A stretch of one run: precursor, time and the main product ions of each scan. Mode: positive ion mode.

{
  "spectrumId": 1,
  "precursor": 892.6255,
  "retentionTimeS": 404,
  "data": [[99.074, 39], [101.091, 41], [115.071, 32], [117.088, 73], [157.117, 42], [175.132, 64], [186.122, 98], [215.143, 59], [233.174, 84], [244.165, 44], [273.191, 52], [302.208, 100], [331.227, 35], [389.254, 40], [447.292, 55], [505.340, 40], [563.372, 55], [621.418, 60], [737.493, 39], [795.541, 32], [889.658, 56], [890.662, 43]]
}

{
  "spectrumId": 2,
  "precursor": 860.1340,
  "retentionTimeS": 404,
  "data": [[99.077, 33], [101.092, 24], [115.072, 25], [117.088, 52], [157.119, 34], [175.132, 51], [186.123, 72], [215.144, 61], [233.174, 41], [244.166, 82], [273.187, 69], [302.208, 60], [331.230, 35], [389.260, 37], [447.295, 46], [505.337, 38], [563.375, 45], [621.419, 42], [679.460, 45], [737.505, 34], [795.542, 27], [858.577, 100]]
}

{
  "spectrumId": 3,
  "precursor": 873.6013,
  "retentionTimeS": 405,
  "data": [[115.071, 1], [117.087, 1], [175.131, 1], [186.121, 1], [215.142, 1], [244.166, 1], [273.188, 1], [389.259, 1], [447.291, 1], [505.342, 1], [563.382, 1], [621.420, 1], [679.461, 1], [737.503, 1], [795.552, 1], [853.589, 1], [862.607, 1], [870.118, 1], [870.610, 1], [871.125, 8], [871.625, 13], [873.602, 100]]
}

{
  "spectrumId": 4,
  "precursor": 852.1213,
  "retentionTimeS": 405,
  "data": [[87.039, 15], [99.076, 22], [101.091, 26], [108.082, 47], [115.071, 35], [117.088, 79], [137.104, 39], [157.120, 29], [159.136, 15], [166.126, 31], [175.131, 100], [195.147, 18], [204.153, 33], [224.169, 13], [233.174, 89], [262.196, 46], [291.215, 54], [320.239, 11], [349.259, 22], [367.267, 12], [407.299, 13], [425.311, 17]]
}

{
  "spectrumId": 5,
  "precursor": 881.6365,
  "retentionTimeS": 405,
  "data": [[87.038, 15], [99.077, 17], [101.092, 17], [108.083, 24], [115.073, 14], [117.086, 79], [137.102, 33], [157.120, 32], [166.125, 19], [175.131, 100], [195.145, 27], [204.150, 33], [217.103, 27], [233.175, 50], [261.139, 16], [262.196, 57], [291.219, 81], [291.723, 15], [320.236, 17], [349.256, 20], [879.578, 38], [880.088, 54]]
}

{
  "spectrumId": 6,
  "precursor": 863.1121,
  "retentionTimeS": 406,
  "data": [[99.076, 36], [101.092, 33], [117.088, 47], [157.118, 27], [175.132, 64], [186.122, 73], [215.144, 70], [233.173, 38], [244.165, 78], [273.187, 100], [302.207, 62], [331.227, 38], [360.249, 26], [389.255, 43], [447.296, 48], [505.338, 47], [563.377, 46], [621.419, 44], [679.459, 43], [737.502, 46], [795.542, 30], [859.081, 38]]
}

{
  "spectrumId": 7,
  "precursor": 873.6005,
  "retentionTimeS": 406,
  "data": [[99.075, 1], [117.088, 1], [157.101, 1], [175.131, 1], [186.124, 1], [215.145, 1], [233.172, 1], [244.165, 1], [273.187, 1], [331.226, 1], [447.294, 1], [505.340, 1], [563.382, 1], [621.418, 1], [679.459, 1], [737.505, 1], [795.540, 1], [796.552, 1], [853.588, 1], [871.122, 5], [871.627, 7], [873.601, 100]]
}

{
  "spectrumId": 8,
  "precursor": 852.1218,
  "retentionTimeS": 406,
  "data": [[87.039, 18], [99.076, 29], [101.092, 24], [108.082, 46], [115.072, 28], [117.087, 69], [137.104, 43], [157.120, 34], [159.136, 12], [166.126, 39], [175.131, 100], [195.148, 16], [204.152, 49], [233.174, 99], [262.196, 44], [291.216, 56], [291.720, 12], [320.236, 22], [349.258, 19], [425.312, 12], [483.353, 12], [599.436, 11]]
}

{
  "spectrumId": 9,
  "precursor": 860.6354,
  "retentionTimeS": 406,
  "data": [[99.076, 34], [117.087, 65], [157.120, 33], [175.130, 53], [186.122, 83], [215.145, 63], [233.175, 41], [244.165, 100], [273.186, 81], [302.208, 64], [331.229, 37], [389.256, 43], [447.293, 68], [505.338, 58], [563.377, 56], [621.421, 70], [679.461, 71], [737.501, 63], [795.540, 52], [853.582, 32], [858.577, 60], [859.077, 71]]
}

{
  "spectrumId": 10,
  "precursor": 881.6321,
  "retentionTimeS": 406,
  "data": [[99.076, 39], [101.092, 30], [108.082, 37], [117.086, 64], [137.101, 19], [157.120, 47], [159.133, 18], [175.131, 100], [195.147, 22], [204.153, 36], [217.104, 26], [233.176, 84], [262.130, 14], [262.195, 41], [291.218, 49], [292.225, 16], [320.238, 28], [349.258, 25], [416.304, 15], [425.313, 14], [879.573, 43], [880.089, 41]]
}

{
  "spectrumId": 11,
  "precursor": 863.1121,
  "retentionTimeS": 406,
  "data": [[99.076, 41], [101.092, 40], [117.088, 67], [157.100, 39], [157.120, 39], [175.132, 61], [186.123, 84], [215.144, 90], [233.174, 44], [244.165, 100], [273.186, 89], [302.207, 69], [331.227, 40], [360.248, 36], [389.258, 41], [447.294, 56], [505.336, 40], [563.378, 49], [621.417, 43], [679.459, 47], [737.501, 44], [795.546, 29]]
}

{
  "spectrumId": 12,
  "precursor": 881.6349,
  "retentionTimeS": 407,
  "data": [[87.038, 25], [99.076, 25], [108.081, 36], [115.072, 18], [117.087, 79], [157.120, 52], [159.137, 24], [166.125, 20], [175.130, 100], [195.151, 27], [217.099, 20], [224.169, 22], [233.114, 20], [233.174, 75], [262.197, 48], [291.215, 41], [320.238, 23], [349.255, 30], [367.271, 24], [407.299, 25], [879.587, 41], [880.071, 30]]
}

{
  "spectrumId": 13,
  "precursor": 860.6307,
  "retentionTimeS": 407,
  "data": [[101.091, 49], [117.087, 83], [157.100, 44], [157.120, 41], [175.131, 70], [186.123, 100], [215.144, 72], [233.173, 66], [244.166, 98], [273.187, 95], [302.208, 82], [331.231, 39], [389.255, 53], [447.294, 67], [505.335, 73], [563.377, 62], [621.420, 67], [679.459, 74], [737.505, 64], [795.541, 47], [858.577, 62], [859.079, 51]]
}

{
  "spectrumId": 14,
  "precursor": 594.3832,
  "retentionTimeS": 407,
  "data": [[99.077, 32], [117.086, 30], [186.122, 38], [213.781, 19], [232.117, 22], [233.117, 16], [261.138, 21], [307.105, 36], [307.265, 16], [310.310, 27], [327.335, 18], [365.139, 22], [447.290, 19], [505.346, 22], [506.337, 22], [539.277, 26], [563.379, 28], [564.394, 19], [590.739, 53], [591.065, 100], [591.401, 48], [594.389, 29]]
}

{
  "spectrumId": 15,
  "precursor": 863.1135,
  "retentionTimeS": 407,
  "data": [[99.076, 30], [101.092, 35], [117.088, 71], [157.120, 30], [175.132, 68], [186.122, 100], [215.144, 87], [233.173, 58], [244.165, 71], [273.186, 97], [302.208, 77], [302.710, 30], [331.229, 55], [360.250, 31], [389.255, 38], [447.293, 50], [505.339, 43], [563.377, 50], [621.417, 50], [679.461, 47], [737.500, 42], [795.544, 38]]
}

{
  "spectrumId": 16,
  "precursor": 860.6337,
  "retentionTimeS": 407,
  "data": [[99.077, 43], [101.092, 35], [117.087, 65], [157.118, 35], [175.131, 80], [186.122, 74], [215.144, 82], [233.174, 43], [244.165, 84], [273.188, 100], [302.207, 53], [331.228, 37], [389.257, 51], [447.294, 58], [505.335, 49], [563.379, 52], [621.418, 53], [679.458, 50], [737.500, 68], [795.543, 44], [858.583, 38], [859.082, 34]]
}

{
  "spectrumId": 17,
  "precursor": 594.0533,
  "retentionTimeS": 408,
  "data": [[99.078, 18], [101.092, 18], [115.076, 11], [159.139, 11], [174.075, 29], [193.109, 11], [215.144, 12], [261.138, 26], [291.149, 15], [298.884, 13], [327.339, 16], [390.251, 14], [427.320, 13], [484.554, 11], [505.341, 11], [590.395, 58], [590.736, 100], [590.792, 11], [590.823, 12], [591.070, 46], [591.575, 16], [594.056, 27]]
}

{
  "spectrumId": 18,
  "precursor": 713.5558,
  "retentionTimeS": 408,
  "data": [[83.098, 5], [137.107, 4], [157.121, 7], [158.128, 4], [175.126, 7], [215.141, 5], [228.214, 4], [338.107, 5], [366.152, 4], [367.145, 5], [381.150, 4], [434.092, 4], [469.360, 5], [563.375, 4], [655.385, 5], [679.705, 4], [692.397, 4], [710.780, 6], [711.456, 7], [711.584, 4], [711.616, 4], [713.554, 100]]
}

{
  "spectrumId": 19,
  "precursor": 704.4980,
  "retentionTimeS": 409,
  "data": [[115.071, 3], [123.109, 3], [186.118, 3], [195.093, 3], [199.177, 3], [227.195, 4], [247.831, 3], [262.132, 3], [269.186, 3], [283.262, 10], [284.267, 7], [290.153, 3], [291.215, 3], [365.136, 100], [366.138, 16], [371.755, 3], [398.783, 3], [421.380, 3], [511.223, 3], [542.297, 3], [596.598, 3], [701.527, 3]]
}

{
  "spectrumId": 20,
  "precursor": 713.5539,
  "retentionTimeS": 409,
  "data": [[97.061, 3], [100.104, 3], [111.033, 3], [117.086, 4], [133.088, 3], [159.115, 3], [175.136, 8], [187.126, 3], [206.136, 5], [215.146, 4], [306.318, 3], [413.386, 3], [447.297, 3], [523.413, 3], [574.573, 3], [710.552, 4], [710.689, 3], [711.130, 4], [711.460, 6], [711.493, 4], [711.573, 12], [713.556, 100]]
}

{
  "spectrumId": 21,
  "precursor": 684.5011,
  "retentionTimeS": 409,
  "data": [[108.082, 25], [109.084, 19], [115.070, 17], [117.087, 47], [137.104, 26], [175.129, 100], [204.154, 20], [215.164, 14], [233.180, 19], [307.263, 18], [337.103, 22], [338.106, 15], [339.106, 12], [349.258, 13], [349.352, 12], [365.136, 28], [366.142, 65], [366.179, 13], [367.126, 25], [539.443, 13], [681.562, 43], [682.540, 16]]
}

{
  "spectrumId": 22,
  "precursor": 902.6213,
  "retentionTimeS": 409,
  "data": [[117.088, 5], [157.121, 4], [175.134, 11], [206.136, 5], [244.170, 5], [563.377, 7], [585.447, 4], [621.425, 4], [853.579, 5], [873.599, 7], [888.617, 4], [898.666, 4], [899.134, 5], [899.633, 10], [899.966, 8], [900.140, 12], [900.287, 13], [900.646, 12], [900.953, 4], [900.994, 6], [901.118, 6], [902.619, 100]]
}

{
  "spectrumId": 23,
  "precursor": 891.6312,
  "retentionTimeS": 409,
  "data": [[115.072, 64], [117.087, 57], [175.130, 74], [186.120, 38], [215.144, 44], [233.173, 55], [244.165, 64], [273.186, 100], [302.208, 41], [302.708, 36], [360.250, 38], [389.270, 56], [447.290, 34], [476.337, 37], [505.336, 39], [563.381, 43], [621.421, 69], [679.452, 41], [737.497, 50], [795.550, 32], [887.603, 77], [888.103, 66]]
}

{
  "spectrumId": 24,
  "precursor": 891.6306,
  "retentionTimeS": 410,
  "data": [[101.094, 45], [117.086, 81], [157.119, 58], [159.139, 35], [175.131, 88], [185.113, 38], [186.122, 64], [215.145, 40], [244.165, 53], [272.176, 45], [273.189, 62], [302.206, 100], [331.225, 55], [389.254, 36], [447.290, 32], [505.332, 53], [563.380, 37], [679.465, 35], [887.598, 86], [888.096, 100], [888.592, 39], [889.100, 42]]
}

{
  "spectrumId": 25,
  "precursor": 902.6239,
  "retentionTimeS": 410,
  "data": [[115.069, 7], [157.102, 4], [159.137, 3], [195.151, 4], [215.141, 3], [233.175, 3], [273.201, 4], [291.212, 5], [447.269, 4], [621.421, 4], [795.543, 4], [796.544, 4], [898.652, 3], [899.134, 3], [899.656, 3], [899.958, 6], [900.141, 6], [900.285, 7], [900.646, 9], [900.935, 3], [901.101, 5], [902.624, 100]]
}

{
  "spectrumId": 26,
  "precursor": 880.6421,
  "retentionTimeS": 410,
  "data": [[87.040, 20], [99.076, 37], [101.092, 39], [115.070, 34], [117.087, 84], [137.104, 33], [157.123, 26], [159.136, 14], [166.125, 34], [173.115, 16], [175.130, 100], [176.135, 18], [195.147, 29], [200.116, 19], [204.159, 16], [217.103, 20], [233.173, 75], [234.176, 22], [262.195, 58], [291.218, 59], [291.721, 18], [349.258, 28]]
}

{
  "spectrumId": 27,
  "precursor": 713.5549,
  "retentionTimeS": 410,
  "data": [[87.034, 5], [87.051, 3], [117.087, 8], [118.095, 3], [163.146, 3], [175.139, 3], [228.204, 3], [311.231, 6], [357.099, 4], [366.144, 5], [387.162, 4], [405.363, 4], [414.389, 3], [465.379, 4], [513.368, 3], [669.936, 3], [680.478, 4], [709.572, 5], [710.467, 3], [711.576, 11], [711.634, 5], [713.553, 100]]
}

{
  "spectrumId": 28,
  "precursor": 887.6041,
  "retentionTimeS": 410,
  "data": [[99.077, 43], [101.093, 32], [115.071, 46], [117.089, 27], [157.102, 18], [157.119, 21], [175.131, 30], [185.115, 19], [214.134, 19], [215.145, 43], [233.176, 23], [243.159, 22], [244.165, 41], [273.186, 19], [302.206, 21], [331.230, 19], [389.250, 19], [447.293, 28], [563.380, 22], [621.413, 19], [853.587, 19], [887.598, 100]]
}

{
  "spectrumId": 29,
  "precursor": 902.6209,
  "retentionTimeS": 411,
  "data": [[81.029, 2], [117.088, 3], [156.088, 2], [186.122, 3], [195.145, 2], [233.166, 2], [273.183, 2], [287.181, 2], [302.208, 3], [331.228, 3], [360.257, 2], [505.344, 2], [679.468, 2], [680.465, 2], [853.575, 2], [899.137, 3], [899.630, 5], [899.957, 5], [900.153, 9], [900.283, 2], [900.648, 10], [902.622, 100]]
}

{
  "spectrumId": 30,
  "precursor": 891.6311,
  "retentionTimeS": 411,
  "data": [[87.039, 22], [99.076, 30], [115.068, 22], [117.088, 47], [157.117, 35], [175.134, 31], [186.122, 23], [215.144, 31], [233.171, 26], [244.167, 30], [273.185, 49], [301.200, 28], [302.207, 58], [331.224, 28], [387.233, 26], [389.263, 20], [447.296, 24], [505.336, 25], [619.399, 20], [887.596, 71], [888.099, 100], [888.601, 52]]
}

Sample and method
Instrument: maXis
Run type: blank
Project: DrugMetabolism
